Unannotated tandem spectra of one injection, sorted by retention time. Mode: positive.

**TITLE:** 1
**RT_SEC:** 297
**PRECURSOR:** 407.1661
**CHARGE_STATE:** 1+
idx|m/z|intensity
1|213.1260|20
2|231.0995|22
3|241.1210|26
4|245.1151|20
5|255.1016|26
6|257.1167|24
7|269.1176|39
8|271.1319|22
9|273.1461|20
10|283.1327|44
11|285.1486|24
12|287.1283|33
13|297.1486|43
14|299.1636|25
15|301.1068|28
16|301.1436|50
17|311.1287|25
18|315.1235|32
19|315.1593|38
20|325.1436|55
21|329.1039|23
22|329.1389|55
23|333.1354|27
24|343.1179|35
25|343.1546|90
26|345.1700|20
27|347.1145|21
28|347.1518|51
29|353.1394|23
30|361.1286|37
31|361.1669|73
32|363.1420|28
33|371.1505|60
34|375.1519|43
35|389.1186|47
36|389.1588|100

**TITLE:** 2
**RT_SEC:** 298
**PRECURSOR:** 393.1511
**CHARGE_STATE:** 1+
idx|m/z|intensity
1|189.0893|5
2|217.0861|5
3|227.1061|5
4|229.1206|5
5|231.1003|5
6|241.1209|7
7|243.1361|5
8|245.1159|6
9|255.1013|6
10|257.1521|6
11|259.1317|7
12|269.1165|9
13|271.1331|5
14|273.1100|7
15|283.1321|8
16|285.1473|7
17|287.1270|13
18|297.1114|7
19|301.1427|13
20|303.1591|5
21|311.1269|8
22|315.1231|12
23|315.1592|5
24|319.1165|5
25|319.1533|6
26|329.1383|20
27|329.1746|8
28|331.1522|6
29|333.1347|13
30|347.1505|19
31|357.1333|13
32|357.1708|8
33|361.1293|7
34|375.1455|26
35|375.1867|11
36|393.1506|100

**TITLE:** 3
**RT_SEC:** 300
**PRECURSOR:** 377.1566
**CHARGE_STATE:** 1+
idx|m/z|intensity
1|203.1059|3
2|227.1050|3
3|229.1217|3
4|243.1013|4
5|243.1369|5
6|245.1171|4
7|253.1225|5
8|255.1373|3
9|257.1154|6
10|257.1549|3
11|267.1371|4
12|271.0938|3
13|271.1316|7
14|285.1121|4
15|285.1472|7
16|289.1086|3
17|289.1413|4
18|295.1323|5
19|299.1276|7
20|303.1269|3
21|303.1596|3
22|313.1070|3
23|313.1431|13
24|315.1575|3
25|317.1024|3
26|317.1398|9
27|331.1183|5
28|331.1548|15
29|333.1315|4
30|341.1387|8
31|341.1742|4
32|345.1403|4
33|359.1127|5
34|359.1504|18
35|359.1880|3
36|377.1576|100

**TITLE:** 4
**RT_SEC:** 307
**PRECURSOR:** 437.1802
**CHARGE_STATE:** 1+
idx|m/z|intensity
1|177.0905|33
2|243.1022|31
3|247.0955|32
4|253.1234|29
5|257.1164|39
6|261.1088|38
7|283.1303|36
8|285.1483|33
9|295.1330|42
10|299.1291|34
11|309.1497|30
12|313.1085|31
13|313.1447|53
14|315.1602|29
15|317.1394|44
16|323.1291|30
17|327.1236|36
18|327.1609|47
19|331.1201|30
20|331.1570|49
21|337.1443|31
22|341.1399|71
23|355.1561|53
24|359.1521|48
25|373.1299|33
26|373.1653|73
27|375.1436|31
28|375.1784|34
29|377.1211|42
30|377.1599|54
31|391.1841|68
32|393.1552|30
33|401.1588|52
34|405.1617|41
35|419.1731|100
36|419.2183|31

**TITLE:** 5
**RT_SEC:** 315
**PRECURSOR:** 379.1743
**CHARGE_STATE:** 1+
idx|m/z|intensity
1|187.1116|8
2|205.0840|7
3|227.1061|8
4|229.1214|8
5|231.1017|7
6|231.1374|7
7|245.1157|8
8|255.1008|7
9|255.1369|10
10|257.1158|8
11|259.0943|9
12|259.1310|9
13|269.1169|7
14|269.1527|11
15|273.1094|13
16|273.1482|14
17|283.1324|9
18|287.1275|13
19|287.1616|9
20|291.1200|7
21|297.1494|14
22|301.1086|13
23|301.1443|19
24|315.1240|15
25|315.1598|30
26|319.1207|11
27|319.1589|19
28|333.1357|16
29|333.1726|22
30|343.1186|7
31|343.1548|20
32|347.1108|8
33|347.1608|7
34|361.1252|18
35|361.1641|36
36|379.1794|100

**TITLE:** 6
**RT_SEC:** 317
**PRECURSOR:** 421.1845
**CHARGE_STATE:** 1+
idx|m/z|intensity
1|245.1172|27
2|269.1144|30
3|269.1539|28
4|273.1098|27
5|283.1315|28
6|287.1283|34
7|297.1132|38
8|297.1497|48
9|299.1298|27
10|301.1078|32
11|301.1451|31
12|311.1298|40
13|311.1606|40
14|315.1249|33
15|315.1604|45
16|325.1446|46
17|329.1406|44
18|329.1772|39
19|339.1608|42
20|343.1196|40
21|343.1570|54
22|347.1479|28
23|357.1348|47
24|357.1719|83
25|359.1495|39
26|361.1256|31
27|361.1682|36
28|367.1510|26
29|375.1394|47
30|375.1831|70
31|377.1543|35
32|385.1687|42
33|389.1170|31
34|389.1703|30
35|403.1409|50
36|403.1795|100

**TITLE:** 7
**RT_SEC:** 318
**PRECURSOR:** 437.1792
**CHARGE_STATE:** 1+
idx|m/z|intensity
1|135.0796|31
2|203.1056|32
3|217.1214|29
4|227.1051|29
5|231.1000|31
6|241.1216|30
7|255.1373|31
8|261.1113|30
9|271.1310|38
10|273.1119|29
11|289.1057|29
12|289.1430|28
13|295.1323|44
14|299.1276|56
15|309.1476|32
16|313.1432|54
17|317.1345|34
18|327.1209|33
19|327.1599|43
20|331.1539|57
21|341.1388|59
22|345.1351|44
23|345.1722|32
24|355.1541|44
25|359.1495|62
26|373.1637|84
27|377.1591|64
28|383.1442|37
29|387.1454|37
30|391.1432|34
31|391.1851|57
32|393.1484|38
33|401.1219|30
34|401.1577|58
35|405.1542|37
36|419.1707|100

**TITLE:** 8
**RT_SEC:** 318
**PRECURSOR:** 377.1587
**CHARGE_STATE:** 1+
idx|m/z|intensity
1|189.0901|2
2|215.1069|2
3|227.1068|2
4|229.1218|3
5|241.1223|3
6|243.1008|2
7|243.1369|4
8|253.1228|4
9|257.1163|5
10|257.1525|3
11|267.1369|3
12|269.1517|4
13|271.0954|3
14|271.1319|8
15|281.1165|2
16|285.1159|3
17|285.1472|6
18|287.1667|3
19|289.1454|4
20|295.1344|4
21|299.1303|6
22|303.1286|3
23|303.1556|4
24|313.1454|10
25|313.1818|3
26|315.1607|4
27|317.1414|8
28|331.1198|3
29|331.1569|15
30|333.1720|2
31|341.1408|7
32|341.1773|3
33|345.1379|4
34|359.1526|16
35|359.1894|6
36|377.1618|100

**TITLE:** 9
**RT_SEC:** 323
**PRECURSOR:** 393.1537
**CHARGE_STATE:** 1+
idx|m/z|intensity
1|229.1214|5
2|241.1222|6
3|243.1366|4
4|245.1164|6
5|255.1375|5
6|259.1321|5
7|269.1164|6
8|269.1540|5
9|271.1314|5
10|273.1108|6
11|283.1327|7
12|285.1488|5
13|287.1275|10
14|287.1633|5
15|297.1117|5
16|301.1069|4
17|301.1431|10
18|305.1355|5
19|311.1281|5
20|311.1635|6
21|315.1232|10
22|315.1591|8
23|329.1395|14
24|329.1751|9
25|331.1539|5
26|333.1346|11
27|333.1719|6
28|343.1182|5
29|347.1508|14
30|347.1872|7
31|357.1337|7
32|357.1701|9
33|361.1233|7
34|375.1397|17
35|375.1819|13
36|393.1503|100

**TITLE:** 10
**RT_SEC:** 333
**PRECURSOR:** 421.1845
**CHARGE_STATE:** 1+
idx|m/z|intensity
1|255.1010|6
2|257.1152|7
3|259.1320|6
4|269.1151|7
5|283.1332|7
6|287.1249|7
7|297.1487|11
8|299.1282|6
9|301.1060|6
10|301.1433|7
11|311.1276|6
12|311.1643|9
13|313.1799|6
14|315.1234|9
15|315.1588|12
16|325.1442|10
17|329.1392|8
18|329.1745|6
19|339.1600|12
20|343.1176|7
21|343.1548|13
22|357.1338|8
23|357.1708|17
24|359.1479|6
25|361.1237|7
26|361.1643|12
27|371.1494|6
28|375.1383|9
29|375.1810|16
30|377.1551|8
31|385.1657|14
32|389.1172|6
33|389.1597|6
34|403.1382|8
35|403.1767|24
36|421.1909|100

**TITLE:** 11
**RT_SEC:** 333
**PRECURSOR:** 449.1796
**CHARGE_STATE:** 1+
idx|m/z|intensity
1|123.0798|4
2|215.1065|4
3|273.1081|4
4|279.1381|4
5|283.1324|4
6|285.1101|4
7|297.1494|6
8|311.1289|4
9|311.1654|4
10|315.1603|4
11|325.1447|6
12|325.1798|4
13|329.1392|4
14|339.1598|6
15|341.1748|4
16|343.1548|8
17|343.1920|4
18|353.1399|6
19|357.1705|6
20|367.1549|6
21|367.1912|5
22|371.1476|6
23|371.1828|5
24|375.1427|5
25|385.1622|9
26|385.2064|6
27|387.1792|5
28|389.1570|8
29|403.1728|8
30|405.1526|4
31|405.1927|4
32|413.1541|7
33|417.1529|6
34|431.1636|13
35|431.2190|8
36|449.1829|100

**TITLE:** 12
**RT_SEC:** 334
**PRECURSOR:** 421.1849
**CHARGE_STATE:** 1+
idx|m/z|intensity
1|229.1214|22
2|241.1219|22
3|255.1365|25
4|269.1156|29
5|269.1554|23
6|271.1338|23
7|283.1342|22
8|287.1266|23
9|297.1126|23
10|297.1481|42
11|301.1432|32
12|311.1284|26
13|311.1637|31
14|313.1445|22
15|313.1799|24
16|315.1234|28
17|315.1590|41
18|325.1441|33
19|329.1393|35
20|329.1759|24
21|339.1595|46
22|343.1546|58
23|357.1341|29
24|357.1707|79
25|359.1477|25
26|359.1867|22
27|361.1293|27
28|361.1689|49
29|375.1377|37
30|375.1818|63
31|377.1566|38
32|385.1660|53
33|389.1221|34
34|389.1647|27
35|403.1284|39
36|403.1754|100

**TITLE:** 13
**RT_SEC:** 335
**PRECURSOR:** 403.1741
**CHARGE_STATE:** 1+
idx|m/z|intensity
1|241.1235|3
2|255.1385|3
3|269.1159|3
4|269.1516|3
5|279.1374|4
6|283.1329|5
7|283.1660|3
8|293.1540|3
9|297.1122|3
10|297.1489|6
11|311.1280|4
12|311.1643|6
13|315.1234|3
14|315.1597|5
15|321.1497|5
16|325.1075|3
17|325.1443|6
18|329.1399|4
19|329.1750|3
20|339.1230|3
21|339.1598|11
22|339.1964|4
23|341.1749|4
24|343.1194|4
25|343.1558|7
26|357.1345|5
27|357.1711|12
28|357.2076|3
29|359.1480|4
30|359.1855|3
31|367.1552|7
32|367.1912|3
33|385.1272|4
34|385.1665|15
35|385.2039|5
36|403.1759|100

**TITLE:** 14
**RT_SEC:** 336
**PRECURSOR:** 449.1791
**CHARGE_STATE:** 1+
idx|m/z|intensity
1|227.1070|4
2|229.1222|4
3|253.1231|4
4|255.1383|4
5|267.1386|4
6|269.1169|4
7|283.1336|6
8|297.1490|5
9|301.1431|4
10|307.1333|5
11|311.1295|6
12|313.1451|4
13|325.1449|8
14|329.1396|5
15|339.1599|5
16|343.1550|9
17|353.1401|7
18|357.1341|5
19|357.1708|6
20|367.1608|5
21|367.1834|6
22|371.1507|7
23|371.1880|4
24|385.1665|12
25|385.2039|4
26|387.1779|6
27|389.1609|7
28|403.1742|7
29|405.1459|4
30|405.1928|5
31|413.1528|5
32|413.2027|4
33|417.1551|5
34|431.1654|13
35|431.2205|8
36|449.1826|100

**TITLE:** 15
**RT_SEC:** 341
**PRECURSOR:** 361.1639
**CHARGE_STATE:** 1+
idx|m/z|intensity
1|187.1108|3
2|213.1275|4
3|227.1059|4
4|227.1423|3
5|229.1210|3
6|237.1274|3
7|241.1213|7
8|251.1430|5
9|253.1590|4
10|255.1009|5
11|255.1370|9
12|257.1151|3
13|259.1312|3
14|269.1169|4
15|269.1527|11
16|271.1693|5
17|273.1107|4
18|273.1475|7
19|279.1381|5
20|283.1329|8
21|287.1274|6
22|287.1613|6
23|297.1131|4
24|297.1488|15
25|299.1644|5
26|301.1088|5
27|301.1442|13
28|315.1241|7
29|315.1596|22
30|325.1443|8
31|329.1423|4
32|333.1739|3
33|343.1187|4
34|343.1549|23
35|343.1917|6
36|361.1653|100

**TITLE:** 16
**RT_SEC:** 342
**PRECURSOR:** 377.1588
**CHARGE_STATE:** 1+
idx|m/z|intensity
1|211.1113|3
2|215.1072|3
3|225.1261|3
4|229.1222|4
5|239.1416|3
6|243.1366|6
7|253.1224|6
8|255.1376|3
9|257.1161|5
10|257.1530|3
11|267.1372|5
12|269.1521|4
13|271.1320|10
14|275.1238|3
15|281.1174|3
16|285.1137|3
17|285.1493|10
18|289.1415|5
19|295.1342|4
20|299.1285|9
21|299.1646|4
22|303.1606|4
23|313.1448|16
24|313.1808|7
25|315.1566|4
26|317.1400|10
27|317.1760|4
28|331.1536|36
29|331.1913|4
30|333.1657|4
31|341.1400|9
32|341.1758|6
33|345.1339|6
34|359.1509|23
35|359.1880|9
36|377.1609|100

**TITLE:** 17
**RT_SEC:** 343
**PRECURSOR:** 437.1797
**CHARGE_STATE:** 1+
idx|m/z|intensity
1|123.0798|6
2|135.0798|6
3|189.0905|6
4|215.1055|6
5|231.1015|6
6|233.1165|6
7|243.1378|6
8|253.1235|7
9|257.1173|6
10|271.1335|8
11|273.1110|7
12|285.1491|6
13|295.1328|6
14|299.1281|7
15|309.1487|6
16|313.1440|13
17|313.1800|6
18|317.1394|9
19|327.1230|6
20|327.1598|11
21|331.1555|12
22|341.1392|9
23|345.1706|8
24|355.1542|9
25|359.1499|15
26|373.1660|16
27|375.1746|6
28|377.1579|12
29|383.1507|6
30|387.1430|6
31|391.1782|12
32|401.1537|8
33|405.1565|7
34|419.1689|19
35|419.2142|6
36|437.1830|100

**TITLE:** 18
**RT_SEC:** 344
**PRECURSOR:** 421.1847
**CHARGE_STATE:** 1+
idx|m/z|intensity
1|231.0996|6
2|253.1225|5
3|255.1379|6
4|269.1172|6
5|269.1539|6
6|273.1473|6
7|283.1334|7
8|287.1251|6
9|297.1497|10
10|301.1450|7
11|311.1649|8
12|315.1242|5
13|315.1614|10
14|325.1452|9
15|329.1401|7
16|329.1755|6
17|333.1720|6
18|339.1606|12
19|343.1185|8
20|343.1563|15
21|357.1344|5
22|357.1716|19
23|359.1486|7
24|361.1291|8
25|361.1676|11
26|367.1551|6
27|371.1455|5
28|375.1365|6
29|375.1808|15
30|377.1544|6
31|385.1665|13
32|389.1169|6
33|389.1617|6
34|403.1277|8
35|403.1743|22
36|421.1898|100

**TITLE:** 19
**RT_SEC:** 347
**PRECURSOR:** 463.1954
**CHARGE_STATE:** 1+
idx|m/z|intensity
1|123.0797|29
2|177.0902|33
3|189.0909|29
4|203.1065|30
5|215.1068|30
6|283.1332|33
7|293.1524|38
8|297.1138|36
9|297.1499|32
10|311.1637|39
11|313.1438|29
12|321.1475|32
13|325.1450|31
14|329.1399|32
15|339.1600|71
16|343.1550|30
17|353.1392|41
18|353.1728|42
19|357.1704|60
20|367.1531|55
21|371.1478|43
22|371.1873|30
23|381.1671|54
24|381.2076|30
25|385.1633|57
26|399.1802|90
27|401.1966|42
28|403.1391|30
29|403.1783|33
30|417.1965|62
31|419.1657|58
32|427.1729|55
33|431.1322|32
34|431.1774|42
35|445.1843|100
36|445.2319|34

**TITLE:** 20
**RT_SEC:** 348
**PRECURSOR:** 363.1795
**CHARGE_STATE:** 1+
idx|m/z|intensity
1|201.0903|7
2|203.1050|7
3|211.1111|6
4|213.1274|6
5|215.1057|9
6|229.1219|11
7|241.1216|8
8|243.1009|10
9|243.1372|11
10|257.1159|15
11|257.1536|15
12|259.1317|7
13|267.1370|7
14|271.1312|15
15|271.1681|10
16|273.1474|7
17|275.1257|10
18|281.1516|8
19|285.1115|13
20|285.1469|17
21|289.1438|11
22|299.1275|16
23|299.1641|25
24|303.1218|20
25|303.1528|17
26|309.1486|6
27|313.1429|6
28|317.1414|26
29|317.1755|25
30|327.1231|8
31|327.1597|19
32|331.1185|8
33|331.1555|7
34|345.1340|21
35|345.1705|41
36|363.1821|100

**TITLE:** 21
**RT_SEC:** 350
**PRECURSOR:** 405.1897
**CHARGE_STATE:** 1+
idx|m/z|intensity
1|215.1056|6
2|239.1067|7
3|241.1217|6
4|253.1220|7
5|267.1378|7
6|271.1322|8
7|281.1176|7
8|281.1521|7
9|285.1125|7
10|285.1457|8
11|295.1330|7
12|295.1681|7
13|299.1307|11
14|299.1653|12
15|309.1502|7
16|313.1448|9
17|313.1816|10
18|317.1760|7
19|323.1653|11
20|327.1241|9
21|327.1606|15
22|331.1569|7
23|341.1399|12
24|341.1768|20
25|343.1547|7
26|345.1349|11
27|345.1676|12
28|359.1506|14
29|359.1880|21
30|361.1646|10
31|369.1720|16
32|373.1293|9
33|373.1707|7
34|387.1372|16
35|387.1807|26
36|405.1952|100

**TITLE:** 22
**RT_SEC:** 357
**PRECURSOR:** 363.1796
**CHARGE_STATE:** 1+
idx|m/z|intensity
1|213.1271|6
2|215.1054|9
3|225.1257|6
4|229.1221|10
5|243.1013|8
6|243.1375|10
7|245.1167|7
8|253.1218|7
9|253.1579|6
10|257.1171|14
11|257.1530|12
12|259.1329|7
13|261.1102|7
14|267.1380|8
15|271.1322|14
16|271.1690|11
17|275.1258|9
18|281.1538|9
19|285.1124|11
20|285.1478|16
21|289.1417|7
22|299.1296|12
23|299.1655|25
24|301.1453|7
25|301.1810|6
26|303.1252|14
27|303.1605|18
28|317.1400|25
29|317.1769|27
30|327.1242|7
31|327.1609|20
32|331.1230|6
33|331.1589|6
34|345.1354|18
35|345.1723|49
36|363.1833|100

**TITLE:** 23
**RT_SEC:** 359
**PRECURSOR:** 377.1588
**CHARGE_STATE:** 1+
idx|m/z|intensity
1|173.0960|3
2|211.1110|3
3|215.1056|3
4|219.1006|3
5|225.1274|4
6|229.1219|4
7|239.1071|3
8|243.1370|5
9|253.1226|5
10|255.1374|4
11|257.1151|5
12|257.1528|4
13|267.1375|4
14|269.1547|4
15|271.1317|7
16|281.1180|4
17|285.1493|10
18|289.1446|5
19|295.1669|4
20|299.1292|10
21|299.1650|5
22|303.1615|4
23|313.1450|11
24|313.1811|8
25|315.1565|5
26|317.1404|9
27|317.1776|5
28|331.1560|16
29|331.1923|7
30|333.1668|4
31|341.1406|7
32|341.1775|4
33|345.1350|6
34|359.1511|16
35|359.1880|11
36|377.1610|100

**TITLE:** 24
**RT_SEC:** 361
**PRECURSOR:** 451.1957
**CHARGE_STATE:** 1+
idx|m/z|intensity
1|109.0641|40
2|135.0794|43
3|165.0906|34
4|177.0900|40
5|179.1050|37
6|225.1264|35
7|255.1006|33
8|255.1364|34
9|259.1314|41
10|267.1367|38
11|283.1316|34
12|285.1475|44
13|295.1304|37
14|309.1470|45
15|311.1642|35
16|313.1433|49
17|327.1226|36
18|327.1577|58
19|331.1552|41
20|337.1452|49
21|341.1379|34
22|341.1737|44
23|345.1378|51
24|345.1700|53
25|355.1534|69
26|359.1876|38
27|369.1689|63
28|373.1635|67
29|387.1796|60
30|391.1756|50
31|405.1939|77
32|407.1690|39
33|415.1733|73
34|419.1699|43
35|433.1465|35
36|433.1882|100

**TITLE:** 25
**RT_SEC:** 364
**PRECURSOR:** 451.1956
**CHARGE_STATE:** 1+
idx|m/z|intensity
1|109.0646|46
2|135.0803|41
3|137.0956|42
4|181.0855|43
5|187.1116|40
6|201.0917|41
7|205.1222|44
8|231.1010|43
9|245.1175|41
10|257.1174|49
11|267.1378|52
12|271.1333|51
13|281.1543|46
14|285.1481|43
15|299.1277|42
16|309.1495|49
17|313.1442|66
18|327.1237|43
19|327.1601|78
20|331.1553|54
21|337.1451|50
22|341.1379|52
23|341.1770|59
24|345.1322|50
25|345.1637|60
26|355.1561|67
27|359.1473|57
28|369.1704|60
29|369.2081|47
30|373.1623|66
31|387.1792|78
32|391.1777|86
33|405.1971|86
34|415.1786|49
35|419.1717|60
36|433.1869|100

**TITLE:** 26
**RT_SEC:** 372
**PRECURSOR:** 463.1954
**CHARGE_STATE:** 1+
idx|m/z|intensity
1|109.0646|4
2|123.0801|5
3|179.1063|4
4|203.1065|4
5|215.1068|4
6|229.1226|4
7|255.1018|4
8|295.1694|4
9|297.1133|4
10|297.1498|4
11|301.1459|4
12|311.1641|4
13|325.1422|6
14|339.1597|6
15|343.1550|5
16|353.1758|4
17|357.1708|5
18|367.1526|6
19|371.1794|5
20|381.1693|4
21|381.2082|6
22|385.1660|8
23|385.2047|4
24|399.1824|9
25|399.2204|4
26|401.1570|4
27|401.1974|4
28|403.1763|6
29|417.1876|7
30|419.2061|4
31|427.1695|6
32|427.2177|4
33|431.1723|5
34|445.1811|12
35|445.2379|6
36|463.2003|100

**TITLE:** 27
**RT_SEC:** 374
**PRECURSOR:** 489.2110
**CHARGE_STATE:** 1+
idx|m/z|intensity
1|123.0804|41
2|147.0807|32
3|151.0747|37
4|161.0956|38
5|173.0961|40
6|177.0911|44
7|181.0856|34
8|191.1058|35
9|219.1015|35
10|221.1172|37
11|255.1383|33
12|259.0960|34
13|271.1344|37
14|283.1350|31
15|319.1688|33
16|323.1655|42
17|341.1772|32
18|347.1641|31
19|351.1617|50
20|355.1923|34
21|365.1760|56
22|383.1491|35
23|383.1881|50
24|407.1864|43
25|411.1824|51
26|425.1898|61
27|427.1759|100
28|429.1929|47
29|443.2068|73
30|445.1844|42
31|445.2250|38
32|453.2329|37
33|457.1487|33
34|457.1888|48
35|471.1975|99
36|471.2448|52

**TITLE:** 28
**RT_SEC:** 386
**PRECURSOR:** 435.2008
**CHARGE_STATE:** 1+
idx|m/z|intensity
1|121.1002|36
2|163.0752|37
3|167.0695|39
4|217.1211|42
5|231.1377|40
6|255.1368|37
7|283.1687|35
8|297.1479|61
9|301.1430|42
10|311.1286|38
11|311.1645|70
12|315.1593|56
13|325.1451|48
14|325.1809|41
15|329.1389|50
16|329.1757|59
17|339.1594|71
18|343.1549|46
19|343.1870|45
20|353.1755|69
21|353.2125|36
22|357.1331|46
23|357.1708|90
24|371.1504|39
25|371.1860|100
26|373.1634|48
27|375.1400|50
28|375.1814|60
29|385.1670|41
30|389.2006|83
31|391.1742|43
32|399.1786|74
33|403.1290|47
34|403.1767|46
35|417.1454|56
36|417.1902|96

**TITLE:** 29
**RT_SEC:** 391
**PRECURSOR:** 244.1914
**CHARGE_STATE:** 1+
idx|m/z|intensity
1|61.0070|45
2|198.1357|45
3|220.0317|51
4|226.1294|53
5|229.1007|100

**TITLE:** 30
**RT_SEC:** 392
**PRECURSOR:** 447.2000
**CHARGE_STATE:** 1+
idx|m/z|intensity
1|109.0642|4
2|149.0954|4
3|177.0903|4
4|241.1225|5
5|269.1534|4
6|283.1284|5
7|295.1291|5
8|295.1684|4
9|309.1503|5
10|313.1436|6
11|323.1648|7
12|325.1440|4
13|327.1603|6
14|337.1428|4
15|341.1390|4
16|341.1756|7
17|351.1581|5
18|355.1558|6
19|355.1920|5
20|365.1733|8
21|369.1707|9
22|383.1482|4
23|383.1859|8
24|383.2252|6
25|385.2003|5
26|387.1810|9
27|397.1628|5
28|401.1970|9
29|403.1741|4
30|411.1767|7
31|411.2188|4
32|415.1361|4
33|415.1760|6
34|429.1887|13
35|429.2415|6
36|447.2066|100

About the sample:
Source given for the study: environmental samples
Instrument: Q Exactive
Study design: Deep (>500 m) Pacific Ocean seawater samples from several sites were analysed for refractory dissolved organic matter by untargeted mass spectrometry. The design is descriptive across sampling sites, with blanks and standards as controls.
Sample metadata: setting: California Current Ecosystem, deep water (>500 m); material: deep seawater dissolved organic matter
Project: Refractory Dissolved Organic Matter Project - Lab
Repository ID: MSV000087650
